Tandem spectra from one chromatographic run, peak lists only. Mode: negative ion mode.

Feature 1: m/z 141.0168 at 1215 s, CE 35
strong (>30%): 59.014

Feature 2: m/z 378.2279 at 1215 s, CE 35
strong (>30%): 59.013 108.902 69.050 96.981 270.870
medium (5-30%): 286.854

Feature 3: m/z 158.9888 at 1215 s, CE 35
strong (>30%): 59.014
medium (5-30%): 60.993
weak (<5%): 61.018

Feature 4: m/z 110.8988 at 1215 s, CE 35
strong (>30%): 65.579 90.200 79.854 57.435 74.293 78.785 61.152 89.101 60.519 57.152

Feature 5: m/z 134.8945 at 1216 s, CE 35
strong (>30%): 134.894 99.925 59.013
medium (5-30%): 107.050 105.087 59.991 58.067

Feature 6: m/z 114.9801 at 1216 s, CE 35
strong (>30%): 76.255 80.175 98.571 78.421

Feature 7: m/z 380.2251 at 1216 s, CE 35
strong (>30%): 173.543 108.901 220.886
medium (5-30%): 60.721 148.094 55.283 58.766 62.219 52.640 52.226 51.313

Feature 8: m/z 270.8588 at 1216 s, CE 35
strong (>30%): 173.555 59.013 132.946 178.437 195.399 84.213 142.483 101.241 63.382 127.721

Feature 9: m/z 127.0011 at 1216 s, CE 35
strong (>30%): 59.013
medium (5-30%): 52.878 78.790 52.563 54.087

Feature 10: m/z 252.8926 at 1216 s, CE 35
strong (>30%): 59.013 150.003 108.912 228.191 219.083

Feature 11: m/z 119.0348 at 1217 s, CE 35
strong (>30%): 59.014

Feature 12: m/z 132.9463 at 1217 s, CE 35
strong (>30%): 59.014
medium (5-30%): 91.576 113.418 67.743 64.932 92.699 57.623 108.524 79.712 120.914 87.125

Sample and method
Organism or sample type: Vibrio cholerae
Mass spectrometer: Thermo Fusion Orbitrap
Study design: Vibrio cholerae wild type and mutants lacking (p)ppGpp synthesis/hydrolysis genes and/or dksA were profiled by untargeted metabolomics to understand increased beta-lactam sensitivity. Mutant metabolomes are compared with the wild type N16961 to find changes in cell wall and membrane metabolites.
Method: hilic neg
Strain: N16961 background
Material: bacterial cells
Run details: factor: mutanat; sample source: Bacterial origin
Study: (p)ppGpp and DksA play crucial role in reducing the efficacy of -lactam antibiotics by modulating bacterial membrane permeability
